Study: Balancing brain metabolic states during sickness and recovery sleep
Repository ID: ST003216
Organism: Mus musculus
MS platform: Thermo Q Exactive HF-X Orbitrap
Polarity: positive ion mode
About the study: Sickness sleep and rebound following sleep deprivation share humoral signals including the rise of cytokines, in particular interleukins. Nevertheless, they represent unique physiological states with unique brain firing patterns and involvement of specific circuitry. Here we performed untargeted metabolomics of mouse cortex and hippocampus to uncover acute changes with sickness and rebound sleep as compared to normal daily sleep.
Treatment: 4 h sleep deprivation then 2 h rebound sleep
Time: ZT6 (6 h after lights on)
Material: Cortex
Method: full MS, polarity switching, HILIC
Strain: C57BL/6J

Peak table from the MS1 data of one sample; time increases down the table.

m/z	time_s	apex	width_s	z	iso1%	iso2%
212.0706	694	3.6e5	42	-	-	-
352.9222	695	7.5e5	29	-	-	-
224.0762	695	4.7e5	8	-	-	-
135.1015	696	2.8e6	7	-	-	-
176.9909	696	1.5e6	9	-	-	-
333.9401	696	6.7e5	10	-	-	-
122.0811	698	2.6e6	4	-	-	-
316.9136	698	4.9e5	11	-	-	-
306.0749	698	3.8e5	10	-	-	-
194.0197	699	6.3e5	12	-	-	-
352.9885	699	4.3e5	11	-	-	-
212.1200	699	3.6e5	11	-	-	-
492.8774	699	3.4e5	8	-	-	-
176.9675	700	1.8e6	12	-	-	-
176.9897	700	1.6e6	8	-	-	-
175.1441	700	1.4e6	10	-	-	-
139.1116	700	4.8e5	47	-	-	-
132.1018	701	2.5e6	104	-	-	-
193.9748	701	4.6e5	7	-	-	-
212.0891	702	4.5e5	20	-	-	-
464.0807	703	6.2e6	9	1	12	2
135.1014	703	2.8e6	10	-	-	-
352.9474	703	6.2e5	22	-	-	-
424.1013	703	4.6e5	8	-	-	-
212.1009	703	4.4e5	18	-	-	-
353.0023	703	3.6e5	10	-	-	-
193.9765	704	5.8e5	13	-	-	-
152.0705	705	6.7e5	34	-	-	-
104.0705	707	6.3e6	29	-	-	-
194.0843	707	4.4e6	7	-	-	-
136.0617	707	3.0e6	13	-	-	-
98.9841	707	2.3e6	19	-	-	-
176.9526	707	1.4e6	7	-	-	-
134.1174	707	8.5e5	11	-	-	-
456.8493	708	3.3e5	24	-	-	-
258.9164	709	3.6e5	25	-	-	-
632.8130	709	3.4e5	17	-	-	-
434.8800	709	3.3e5	24	-	-	-
119.0854	709	3.1e5	89	-	-	-
321.9122	710	1.0e6	22	-	-	-
